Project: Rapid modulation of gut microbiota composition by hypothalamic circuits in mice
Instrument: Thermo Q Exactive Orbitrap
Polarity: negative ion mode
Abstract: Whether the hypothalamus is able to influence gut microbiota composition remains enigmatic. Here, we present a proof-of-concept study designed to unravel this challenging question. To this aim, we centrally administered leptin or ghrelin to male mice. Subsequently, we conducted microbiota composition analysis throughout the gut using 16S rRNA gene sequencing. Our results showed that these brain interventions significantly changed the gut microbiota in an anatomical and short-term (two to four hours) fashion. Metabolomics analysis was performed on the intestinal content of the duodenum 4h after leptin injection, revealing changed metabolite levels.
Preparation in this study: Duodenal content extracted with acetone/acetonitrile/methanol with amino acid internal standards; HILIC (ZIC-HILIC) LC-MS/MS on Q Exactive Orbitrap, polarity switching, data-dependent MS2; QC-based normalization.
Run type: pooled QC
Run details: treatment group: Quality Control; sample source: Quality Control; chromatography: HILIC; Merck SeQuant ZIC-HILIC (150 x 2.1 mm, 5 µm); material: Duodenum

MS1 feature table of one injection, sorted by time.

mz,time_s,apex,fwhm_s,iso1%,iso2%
183.0341,204,7.7e4,16,-,-
190.0188,204,5.3e4,19,-,-
120.9026,204,4.6e4,23,-,-
687.3557,208,4.8e5,13,-,-
467.1919,208,3.9e5,16,28,-
144.0677,208,2.9e5,16,-,-
170.0471,208,1.7e5,13,-,-
91.0291,208,1.2e5,45,-,-
697.4822,208,8.5e4,33,-,-
189.0539,208,7.4e4,13,-,-
885.5526,208,4.2e4,20,-,-
251.0521,211,4.6e5,16,-,-
131.0361,211,3.1e5,29,-,-
239.0775,211,2.6e5,13,-,-
71.0139,211,1.7e5,42,-,-
90.9818,211,1.1e5,32,-,-
182.0234,211,9.1e4,13,-,-
113.0257,211,8.7e4,36,-,-
101.0255,211,7.0e4,26,-,-
276.9885,211,5.8e4,20,-,-
74.0249,211,4.4e4,16,-,-
203.9978,211,4.4e4,16,-,-
244.0638,211,4.1e4,23,-,-
701.5065,211,3.5e4,29,-,-
155.8753,214,9.3e4,46,-,-
263.0382,214,7.1e4,16,-,-
137.0255,214,5.4e4,46,-,-
163.9093,214,5.4e4,39,-,-
187.0428,214,5.1e4,59,-,-
164.0480,214,4.7e4,52,-,-
414.0649,217,1.5e5,13,-,-
268.0307,217,1.4e5,20,-,-
236.0052,217,8.0e4,32,-,-
187.8615,217,7.4e4,26,-,-
492.2260,217,5.4e4,20,-,-
203.0566,217,4.6e4,36,-,-
189.8586,217,4.5e4,20,-,-
85.0299,217,4.4e4,23,-,-
246.9410,217,4.4e4,13,-,-
115.0220,217,4.0e4,26,-,-
